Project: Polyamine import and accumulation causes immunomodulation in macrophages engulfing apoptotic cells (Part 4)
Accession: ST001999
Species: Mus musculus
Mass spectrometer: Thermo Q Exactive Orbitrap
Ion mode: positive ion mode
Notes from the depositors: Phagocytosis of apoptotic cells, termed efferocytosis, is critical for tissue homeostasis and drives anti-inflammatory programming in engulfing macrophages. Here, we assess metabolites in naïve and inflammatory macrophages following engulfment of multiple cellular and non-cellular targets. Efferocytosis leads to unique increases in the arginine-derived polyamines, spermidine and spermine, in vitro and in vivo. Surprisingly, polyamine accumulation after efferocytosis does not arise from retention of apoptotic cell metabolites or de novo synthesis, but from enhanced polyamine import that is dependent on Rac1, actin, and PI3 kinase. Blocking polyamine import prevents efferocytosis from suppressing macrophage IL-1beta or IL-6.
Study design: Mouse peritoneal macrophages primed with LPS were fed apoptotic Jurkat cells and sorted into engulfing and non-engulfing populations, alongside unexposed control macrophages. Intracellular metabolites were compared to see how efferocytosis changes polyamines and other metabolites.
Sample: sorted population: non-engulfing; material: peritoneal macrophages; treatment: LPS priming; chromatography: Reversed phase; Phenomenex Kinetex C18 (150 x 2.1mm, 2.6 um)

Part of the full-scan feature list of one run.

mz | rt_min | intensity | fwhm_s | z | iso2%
83.061 | 3.41 | 5.8e7 | 4 | 1 | -
101.071 | 3.41 | 2.5e6 | 10 | - | -
72.069 | 3.42 | 2.4e6 | 1 | - | -
84.064 | 3.43 | 2.7e6 | 1 | - | -
76.040 | 3.43 | 1.9e6 | 2 | - | -
71.061 | 3.43 | 1.7e6 | 4 | 1 | -
81.045 | 3.44 | 1.5e7 | 2 | - | -
85.040 | 3.45 | 8.2e6 | 2 | - | -
83.061 | 3.46 | 5.2e7 | 2 | - | -
81.045 | 3.51 | 1.8e7 | 5 | - | -
99.056 | 3.51 | 6.2e6 | 1 | 1 | -
113.071 | 3.53 | 9.3e6 | 16 | - | -
83.061 | 3.54 | 5.8e7 | 2 | 1 | -
100.063 | 3.54 | 1.7e7 | 5 | 1 | -
81.045 | 3.54 | 1.6e7 | 6 | 1 | -
140.082 | 3.54 | 9.7e6 | 12 | - | -
85.040 | 3.54 | 9.5e6 | 3 | - | -
99.056 | 3.54 | 7.3e6 | 6 | - | -
71.061 | 3.54 | 2.1e6 | 5 | 1 | -
84.064 | 3.54 | 2.6e6 | 1 | - | -
76.040 | 3.54 | 2.3e6 | 4 | 1 | -
124.087 | 3.58 | 1.3e7 | 16 | 1 | -
72.069 | 3.58 | 3.4e6 | 4 | - | -
84.064 | 3.58 | 2.7e6 | 5 | - | -
76.040 | 3.58 | 1.8e6 | 2 | - | -
100.063 | 3.59 | 1.7e7 | 5 | - | -
71.061 | 3.59 | 1.8e6 | 4 | - | -
72.069 | 3.59 | 2.4e6 | 1 | - | -
105.043 | 3.61 | 1.8e6 | 6 | - | -
81.045 | 3.62 | 1.3e7 | 1 | - | -
85.040 | 3.62 | 8.3e6 | 2 | - | -
81.045 | 3.64 | 1.5e7 | 3 | - | -
179.092 | 3.64 | 3.6e6 | 46 | - | -
101.071 | 3.65 | 2.5e6 | 4 | - | -
83.061 | 3.65 | 6.6e7 | 2 | 1 | -
85.040 | 3.65 | 9.9e6 | 3 | - | -
99.056 | 3.65 | 7.6e6 | 5 | 1 | -
72.069 | 3.65 | 3.7e6 | 3 | - | -
84.064 | 3.65 | 3.5e6 | 3 | 1 | -
71.061 | 3.65 | 2.0e6 | 3 | - | -
101.071 | 3.66 | 2.6e6 | 7 | - | -
85.040 | 3.68 | 9.6e6 | 4 | - | -
81.045 | 3.71 | 1.7e7 | 4 | - | -
99.056 | 3.71 | 6.9e6 | 3 | 1 | -
100.063 | 3.72 | 1.6e7 | 7 | - | -
140.082 | 3.72 | 8.9e6 | 4 | - | -
72.069 | 3.72 | 2.2e6 | 2 | - | -
85.040 | 3.73 | 7.5e6 | 3 | - | -
72.069 | 3.73 | 3.7e6 | 5 | - | -
81.045 | 3.74 | 1.1e7 | 3 | - | -
105.043 | 3.78 | 5.9e7 | 2 | 1 | -
89.069 | 3.78 | 2.7e7 | 1 | 1 | -
110.020 | 3.78 | 2.7e7 | 1 | - | -
226.951 | 3.78 | 2.4e7 | 1 | - | -
223.988 | 3.78 | 1.3e7 | 7 | 1 | 3
294.938 | 3.78 | 5.9e6 | 1 | - | -
69.046 | 3.78 | 5.1e6 | 1 | - | -
210.977 | 3.78 | 4.1e6 | 1 | - | -
216.922 | 3.78 | 1.8e6 | 1 | - | -
346.951 | 3.78 | 1.8e6 | 1 | - | -
88.068 | 3.78 | 1.7e6 | 1 | - | -
118.086 | 3.78 | 1.5e6 | 1 | - | -
124.087 | 3.78 | 1.6e8 | 1 | 1 | -
101.071 | 3.78 | 7.6e7 | 1 | 1 | -
247.166 | 3.78 | 2.0e7 | 1 | 1 | -
110.072 | 3.78 | 1.5e7 | 1 | 1 | -
97.076 | 3.78 | 1.2e7 | 2 | 1 | -
153.138 | 3.78 | 1.1e7 | 2 | 1 | -
125.082 | 3.78 | 5.6e6 | 2 | - | -
138.102 | 3.78 | 5.4e6 | 2 | - | -
443.231 | 3.78 | 4.3e6 | 2 | 1 | -
123.092 | 3.78 | 3.6e6 | 2 | 1 | -
109.076 | 3.78 | 3.3e6 | 2 | - | -
150.127 | 3.78 | 2.9e6 | 2 | 1 | -
150.102 | 3.78 | 2.5e6 | 2 | - | -
130.097 | 3.78 | 2.5e6 | 2 | - | -
211.946 | 3.78 | 2.4e6 | 1 | - | -
144.113 | 3.78 | 2.4e6 | 1 | - | -
125.107 | 3.78 | 2.2e6 | 2 | - | -
115.087 | 3.78 | 1.9e6 | 2 | - | -
122.096 | 3.78 | 1.8e6 | 2 | - | -
127.087 | 3.78 | 1.8e6 | 2 | - | -
148.087 | 3.78 | 1.7e6 | 2 | - | -
166.108 | 3.78 | 1.7e6 | 2 | - | -
137.107 | 3.78 | 1.6e6 | 2 | - | -
102.128 | 3.78 | 1.5e6 | 2 | - | -
332.915 | 3.79 | 1.9e7 | 1 | - | -
334.910 | 3.79 | 1.5e7 | 2 | - | -
108.023 | 3.79 | 8.3e6 | 1 | - | -
336.906 | 3.79 | 4.2e6 | 1 | - | -
98.961 | 3.79 | 3.8e6 | 1 | - | -
165.113 | 3.79 | 3.8e6 | 2 | - | -
359.876 | 3.79 | 2.6e6 | 1 | - | -
86.097 | 3.79 | 2.0e6 | 2 | - | -
166.097 | 3.79 | 1.5e6 | 2 | - | -
111.020 | 3.79 | 9.0e8 | 2 | 1 | 6
131.533 | 3.79 | 5.5e8 | 2 | 1 | 6
112.018 | 3.79 | 3.6e8 | 2 | 1 | 4
132.531 | 3.79 | 2.2e8 | 2 | - | -
184.985 | 3.79 | 1.7e8 | 2 | 1 | 38
139.988 | 3.79 | 1.4e8 | 2 | 1 | 37
226.011 | 3.79 | 7.9e7 | 1 | 1 | 35
111.522 | 3.79 | 7.6e7 | 2 | - | -
181.014 | 3.79 | 7.1e7 | 2 | 1 | 35
90.507 | 3.79 | 6.5e7 | 2 | - | -
132.035 | 3.79 | 5.8e7 | 2 | - | -
156.990 | 3.79 | 4.2e7 | 2 | 1 | 35
144.982 | 3.79 | 3.5e7 | 2 | 1 | 46
112.520 | 3.79 | 2.4e7 | 2 | - | -
91.505 | 3.79 | 2.4e7 | 2 | - | -
207.017 | 3.79 | 1.9e7 | 2 | 1 | 36
133.033 | 3.79 | 1.8e7 | 2 | - | -
89.507 | 3.79 | 1.4e7 | 1 | - | -
140.995 | 3.79 | 1.4e7 | 1 | - | -
182.022 | 3.79 | 1.2e7 | 2 | 1 | 38
99.513 | 3.79 | 9.7e6 | 2 | - | -
188.978 | 3.79 | 8.3e6 | 2 | - | -
198.017 | 3.79 | 8.2e6 | 2 | - | -
132.032 | 3.79 | 8.2e6 | 2 | - | -
330.914 | 3.79 | 8.1e6 | 2 | - | -
134.530 | 3.79 | 7.6e6 | 2 | - | -
120.026 | 3.79 | 7.5e6 | 1 | - | -
215.983 | 3.79 | 7.3e6 | 2 | - | -
112.518 | 3.79 | 6.6e6 | 2 | - | -
143.959 | 3.79 | 6.0e6 | 2 | - | -
143.981 | 3.79 | 5.7e6 | 2 | - | -
142.991 | 3.79 | 4.9e6 | 1 | - | -
113.519 | 3.79 | 4.0e6 | 2 | - | -
100.510 | 3.79 | 4.0e6 | 2 | - | -
69.994 | 3.79 | 3.8e6 | 1 | - | -
91.009 | 3.79 | 3.6e6 | 2 | - | -
217.979 | 3.79 | 3.5e6 | 2 | - | -
230.004 | 3.79 | 3.4e6 | 2 | - | -
92.504 | 3.79 | 3.1e6 | 2 | - | -
174.956 | 3.79 | 3.1e6 | 2 | - | -
115.964 | 3.79 | 3.1e6 | 2 | - | -
134.031 | 3.79 | 2.6e6 | 2 | - | -
200.012 | 3.79 | 2.4e6 | 2 | - | -
315.928 | 3.79 | 2.3e6 | 2 | - | -
190.978 | 3.79 | 2.2e6 | 2 | - | -
152.047 | 3.79 | 2.2e6 | 1 | - | -
176.492 | 3.79 | 2.1e6 | 2 | - | -
145.954 | 3.79 | 2.1e6 | 2 | - | -
324.882 | 3.79 | 2.1e6 | 1 | - | -
121.023 | 3.79 | 2.0e6 | 1 | - | -
142.983 | 3.79 | 1.7e6 | 1 | - | -
322.886 | 3.79 | 1.7e6 | 1 | - | -
70.992 | 3.79 | 1.7e6 | 2 | - | -
153.044 | 3.79 | 1.7e6 | 1 | - | -
236.459 | 3.79 | 1.6e6 | 1 | - | -
187.980 | 3.79 | 1.5e6 | 1 | - | -
111.519 | 3.80 | 4.8e7 | 2 | - | -
109.522 | 3.80 | 3.2e7 | 2 | - | -
181.988 | 3.80 | 5.9e6 | 2 | - | -
185.983 | 3.80 | 5.9e6 | 2 | - | -
237.019 | 3.80 | 3.3e6 | 3 | - | -
91.006 | 3.80 | 2.8e6 | 2 | - | -
100.012 | 3.80 | 2.4e6 | 2 | - | -
68.994 | 3.80 | 2.1e6 | 1 | - | -
118.028 | 3.80 | 1.9e6 | 2 | - | -
160.983 | 3.80 | 1.7e6 | 2 | - | -
122.547 | 3.80 | 1.3e8 | 2 | - | -
167.012 | 3.80 | 5.1e7 | 2 | 1 | -
195.993 | 3.80 | 1.6e7 | 4 | - | -
130.522 | 3.80 | 1.6e7 | 4 | 1 | -
167.998 | 3.80 | 1.5e7 | 4 | - | -
94.046 | 3.80 | 1.4e7 | 2 | - | -
123.049 | 3.80 | 1.3e7 | 2 | - | -
208.039 | 3.80 | 1.1e7 | 3 | - | -
90.526 | 3.80 | 1.1e7 | 3 | - | -
116.524 | 3.80 | 8.6e6 | 3 | - | -
165.983 | 3.80 | 8.1e6 | 4 | 1 | 6
113.964 | 3.80 | 5.6e6 | 1 | - | -
125.986 | 3.80 | 5.0e6 | 3 | - | -
140.951 | 3.80 | 4.7e6 | 3 | 1 | -
137.037 | 3.80 | 3.9e6 | 3 | - | -
149.988 | 3.80 | 3.8e6 | 2 | - | -
102.533 | 3.80 | 3.3e6 | 3 | - | -
124.544 | 3.80 | 2.9e6 | 2 | - | -
181.977 | 3.80 | 2.3e6 | 2 | - | -
98.014 | 3.80 | 2.1e6 | 2 | - | -
126.972 | 3.80 | 2.0e6 | 4 | - | -
151.035 | 3.80 | 2.0e6 | 2 | - | -
123.046 | 3.80 | 1.9e6 | 3 | - | -
95.044 | 3.80 | 1.8e6 | 2 | - | -
103.032 | 3.80 | 1.6e6 | 1 | - | -
193.006 | 3.80 | 1.6e6 | 3 | - | -
94.546 | 3.80 | 1.6e6 | 1 | - | -
102.536 | 3.81 | 2.0e7 | 3 | - | -
139.018 | 3.81 | 1.9e7 | 5 | 1 | -
68.994 | 3.81 | 6.2e6 | 1 | - | -
312.942 | 3.81 | 5.3e6 | 2 | 1 | 55
125.530 | 3.81 | 4.1e6 | 4 | - | -
97.992 | 3.81 | 3.5e6 | 7 | - | -
180.044 | 3.81 | 2.8e6 | 4 | - | -
178.990 | 3.81 | 2.1e6 | 5 | - | -
161.494 | 3.81 | 1.9e6 | 2 | - | -
99.532 | 3.81 | 1.6e6 | 2 | - | -
110.020 | 3.82 | 9.9e8 | 3 | - | -
83.061 | 3.82 | 2.6e8 | 3 | - | -
